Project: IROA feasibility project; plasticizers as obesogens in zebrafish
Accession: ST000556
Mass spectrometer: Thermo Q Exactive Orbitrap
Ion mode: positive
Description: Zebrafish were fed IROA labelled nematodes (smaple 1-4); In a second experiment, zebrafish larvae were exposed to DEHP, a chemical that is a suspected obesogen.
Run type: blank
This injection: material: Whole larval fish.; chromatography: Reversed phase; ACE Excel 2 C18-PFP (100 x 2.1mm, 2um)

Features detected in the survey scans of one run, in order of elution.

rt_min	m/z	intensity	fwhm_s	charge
16.16	433.996	4.1e4	3	-
16.17	90.526	8.9e4	11	-
16.17	131.533	4.0e4	70	-
16.17	282.279	1.4e5	3	1
16.17	88.076	1.2e5	4	-
16.17	85.076	1.1e5	2	-
16.20	85.076	9.7e4	1	-
16.23	434.458	3.7e4	2	-
16.23	88.076	1.1e5	4	-
16.25	85.076	1.4e5	2	-
16.26	433.989	4.4e4	4	1
16.28	88.076	1.1e5	14	-
16.29	85.076	1.3e5	1	-
16.29	702.216	4.0e4	6	1
16.31	80.948	7.7e4	13	-
16.31	90.526	8.2e4	7	-
16.32	85.076	1.5e5	2	-
16.35	468.320	8.9e4	22	1
16.38	85.076	2.1e5	1	-
16.38	90.526	8.3e4	6	-
16.38	433.988	4.2e4	4	-
16.39	462.359	2.4e5	21	-
16.41	463.362	7.5e4	21	-
16.42	445.334	1.8e5	22	1
16.44	467.317	3.1e5	23	-
16.44	405.261	4.1e4	6	1
16.44	433.993	3.8e4	3	1
16.45	85.076	1.0e5	1	-
16.47	85.076	1.5e5	1	-
16.49	88.076	1.0e5	1	-
16.49	179.070	5.7e4	3	-
16.51	85.076	1.7e5	1	-
16.52	90.526	7.8e4	4	-
16.54	88.076	1.1e5	3	-
16.57	90.526	8.4e4	6	-
16.57	88.076	1.2e5	2	-
16.58	85.076	8.9e4	1	-
16.64	71.085	6.1e4	7	-
16.65	90.526	8.0e4	5	-
16.65	279.158	1.7e5	6	1
16.65	88.076	1.3e5	5	-
16.65	167.033	7.6e4	6	-
16.65	422.327	6.5e4	6	1
16.65	436.340	5.5e4	6	1
16.66	429.240	5.0e4	6	1
16.66	113.132	4.1e4	6	-
16.69	81.521	4.2e4	5	-
16.70	445.120	1.1e5	3	1
16.70	99.531	8.9e4	21	-
16.70	633.151	2.4e5	3	1
16.70	371.100	2.1e5	3	1
16.70	223.063	1.6e5	3	-
16.70	593.159	3.9e4	3	1
16.73	402.357	4.7e4	6	-
16.74	370.355	4.8e4	106	-
16.75	81.520	4.2e4	2	-
16.75	90.526	8.7e4	6	-
16.77	167.100	8.6e4	131	-
16.83	90.526	8.6e4	5	-
16.83	369.350	1.6e5	118	-
16.83	114.091	4.7e4	72	-
16.84	81.520	4.6e4	2	-
16.84	776.227	3.6e4	15	-
16.84	81.045	8.8e4	14	-
16.85	74.096	6.3e4	68	-
16.86	146.980	2.2e5	34	-
16.86	206.894	3.9e4	24	-
16.87	90.976	2.1e5	57	-
16.87	81.520	4.9e4	2	-
16.87	133.076	5.0e4	22	-
16.90	230.140	8.0e4	43	-
16.90	226.951	1.2e5	25	-
16.90	218.919	3.7e4	25	-
16.91	107.967	9.0e4	105	-
16.91	81.045	8.6e4	5	-
16.92	721.574	5.2e4	22	-
16.92	102.535	4.0e4	20	-
16.93	122.547	1.1e5	20	-
16.93	82.945	4.8e4	29	-
16.93	81.520	4.7e4	3	-
16.95	80.948	1.3e5	38	-
16.95	81.520	5.6e4	2	-
16.95	102.074	2.6e5	47	-
16.95	761.586	1.9e5	110	1
16.95	88.076	1.6e5	21	-
16.95	94.065	9.1e4	25	-
16.95	108.081	8.8e4	18	-
16.95	194.118	6.6e4	25	-
16.95	130.098	6.6e4	27	-
16.95	699.593	6.5e4	23	-
16.95	177.113	6.5e4	38	-
16.95	353.218	5.5e4	23	-
16.95	158.964	5.0e4	28	-
16.95	289.177	4.6e4	31	-
16.96	119.089	6.3e4	67	-
16.96	72.081	5.9e4	19	-
16.96	165.113	2.5e5	65	-
16.96	111.066	1.5e5	18	-
16.96	139.097	4.1e4	18	-
16.97	248.169	1.4e5	82	-
16.97	216.922	1.1e5	26	-
16.97	330.204	9.0e4	39	1
16.97	90.526	8.9e4	7	-
16.97	206.140	5.7e4	25	-
16.97	225.135	4.9e4	59	-
16.97	122.096	4.4e4	18	-
16.97	167.012	4.8e4	18	-
16.97	84.081	4.2e4	71	-
16.98	123.092	1.3e5	24	-
17.00	141.102	4.9e4	36	-
17.01	112.087	2.7e5	1	-
17.01	128.081	1.8e5	1	-
17.01	151.098	1.3e5	3	-
17.01	115.086	8.6e4	19	-
17.01	86.060	7.6e4	2	-
17.01	101.035	7.4e4	2	-
17.01	142.098	6.8e4	6	-
17.02	114.068	1.3e5	2	-
17.02	127.086	8.0e4	2	-
17.02	76.039	5.1e4	2	-
17.02	73.052	2.7e5	4	-
17.02	117.065	2.6e5	2	-
17.02	177.077	1.5e5	3	-
17.02	165.078	1.3e5	3	-
17.02	188.092	7.9e4	3	-
17.02	169.085	6.8e4	2	-
17.02	187.098	6.8e4	3	-
17.03	80.050	2.5e5	4	-
17.03	178.084	1.4e5	5	-
17.03	97.052	1.4e5	2	-
17.03	141.079	7.6e4	3	-
17.03	233.126	4.2e4	2	-
17.03	119.048	4.0e4	2	-
17.03	138.102	2.4e5	4	-
17.03	162.090	1.6e5	3	-
17.03	154.098	1.5e5	4	-
17.03	147.067	1.5e5	6	-
17.03	82.042	1.4e5	1	-
17.03	106.040	1.4e5	4	-
17.03	150.103	1.0e5	3	-
17.03	108.099	8.1e4	1	-
17.03	106.048	7.7e4	4	-
17.03	116.037	3.9e4	2	-
17.03	74.060	3.5e5	23	-
17.03	112.050	1.2e5	5	-
17.03	146.071	1.1e5	3	-
17.03	150.090	1.1e5	3	-
17.03	71.060	8.3e4	71	-
17.03	164.082	5.4e4	3	-
17.03	144.055	4.1e4	2	-
17.03	127.074	3.9e4	1	-
17.03	115.075	3.7e4	2	-
17.04	100.063	3.1e5	3	-
17.04	152.082	2.9e5	5	-
17.04	136.050	2.9e5	4	-
17.04	100.052	1.4e5	4	-
17.04	139.074	9.2e4	3	-
17.04	181.108	6.1e4	2	-
17.04	214.109	5.8e4	3	-
17.04	200.093	2.5e5	5	-
17.04	109.040	2.0e5	5	-
17.04	199.085	1.7e5	4	-
17.04	135.066	1.5e5	13	-
17.04	205.108	3.6e4	1	-
17.04	159.066	2.6e5	5	-
17.04	191.092	2.4e5	5	-
17.04	166.085	2.0e5	5	-
17.04	97.040	1.1e5	1	-
17.04	203.104	3.9e4	1	-
17.05	84.044	3.4e5	5	-
17.05	194.116	1.1e5	4	-
17.05	139.069	8.4e4	5	-
17.05	154.061	4.3e4	2	-
17.05	216.122	4.0e4	4	-
17.05	82.042	2.2e5	10	-
17.05	72.068	6.2e4	3	-
17.05	90.055	3.8e4	1	-
17.05	122.047	2.4e5	4	-
17.05	137.094	1.0e5	6	-
17.05	129.066	5.6e4	2	-
17.05	127.050	4.1e4	4	-
17.05	114.078	4.0e4	3	-
17.05	139.061	3.8e4	4	-
17.06	215.116	2.5e5	5	-
17.06	173.082	1.7e5	7	-
17.06	119.060	1.0e5	22	-
17.06	107.033	9.7e4	1	-
17.06	94.040	6.8e4	2	-
17.06	152.077	3.9e4	3	-
17.06	161.094	2.1e5	3	-
17.06	115.050	1.6e5	5	-
17.06	180.089	1.6e5	7	-
17.06	122.084	7.2e4	5	-
17.06	141.065	6.2e4	4	-
17.06	175.086	1.8e5	4	-
17.06	120.068	1.1e5	4	-
17.06	183.063	5.4e4	4	-
17.06	176.041	4.3e4	2	-
17.06	83.041	4.3e4	1	-
17.07	123.043	1.3e5	1	-
17.07	137.058	6.4e4	5	-
17.07	117.032	4.4e4	5	-
17.07	148.074	2.1e5	9	-
17.07	176.046	4.4e4	5	-
17.07	127.069	2.1e5	7	-
17.07	85.053	7.4e4	5	-
17.07	127.082	3.8e4	3	-
17.08	121.075	9.0e4	6	-
17.08	109.051	3.8e4	1	-
17.08	104.037	1.8e5	4	-
17.08	225.098	9.5e4	5	-
17.08	99.031	3.8e4	1	-
17.08	109.065	2.8e5	5	1
17.08	166.061	1.7e5	6	-
17.08	97.040	1.5e5	3	-
17.08	134.060	1.4e5	7	-
17.08	221.122	7.3e4	2	-
17.08	178.112	3.9e4	1	-
17.09	168.089	1.5e5	5	-
17.09	127.063	5.1e4	3	-
17.09	248.113	8.8e4	5	-
17.10	73.052	5.8e4	1	-
17.11	191.112	7.1e4	1	-
17.11	149.036	8.7e4	5	-
17.11	161.031	6.3e4	2	-
17.11	95.024	4.3e4	2	-
17.11	135.040	7.0e4	2	-
17.12	166.108	1.1e5	9	-
17.12	150.066	1.9e5	9	-
17.12	81.041	1.1e5	2	-
17.12	133.021	4.2e4	2	-
17.12	174.027	3.8e4	1	-
17.14	207.087	1.2e5	8	-
17.14	179.027	4.2e4	2	-
17.14	84.064	1.9e5	8	-
17.14	99.051	1.3e5	4	-
17.14	177.102	1.6e5	10	-
17.15	135.119	2.0e5	3	-
17.15	123.115	8.6e4	7	-
17.15	189.109	6.2e4	3	-
17.16	81.041	8.3e4	1	-
17.16	123.043	1.7e5	3	-
17.16	125.034	8.0e4	8	-
17.17	151.088	9.7e4	10	-
17.17	126.043	3.7e4	6	-
17.17	108.099	7.6e4	1	-
17.18	80.033	1.1e5	9	-
17.18	81.064	8.8e4	3	-
17.18	109.065	8.4e4	1	-
17.18	178.108	5.8e4	3	-
17.18	95.050	1.6e5	7	-
17.18	107.089	4.5e4	2	-
17.18	175.098	1.9e5	5	-
17.19	118.052	6.9e4	5	-
17.19	93.032	4.7e4	3	-
17.20	124.076	2.0e5	16	-
17.21	120.090	5.3e4	8	-
17.21	120.021	5.6e4	4	-
17.21	163.082	4.5e4	7	-
17.23	137.081	4.1e4	1	-
17.28	161.030	8.3e4	4	-
17.28	123.044	6.2e4	5	-
17.29	84.068	2.9e5	10	-
17.29	85.035	4.6e4	2	-
17.29	86.023	1.2e5	2	-
17.29	94.029	5.5e4	9	-
17.31	161.139	4.0e4	2	-
17.32	85.018	5.0e4	7	-
17.32	120.022	3.7e4	10	-
17.34	94.077	3.8e4	2	-
17.34	86.023	2.3e5	3	-
17.35	135.035	9.0e4	2	-
17.39	85.018	4.8e4	4	-
17.42	80.032	3.6e4	2	-
17.42	70.029	8.4e4	10	-
17.42	85.061	5.2e4	4	-
17.45	135.122	6.9e4	4	-
17.46	81.041	7.2e4	6	-
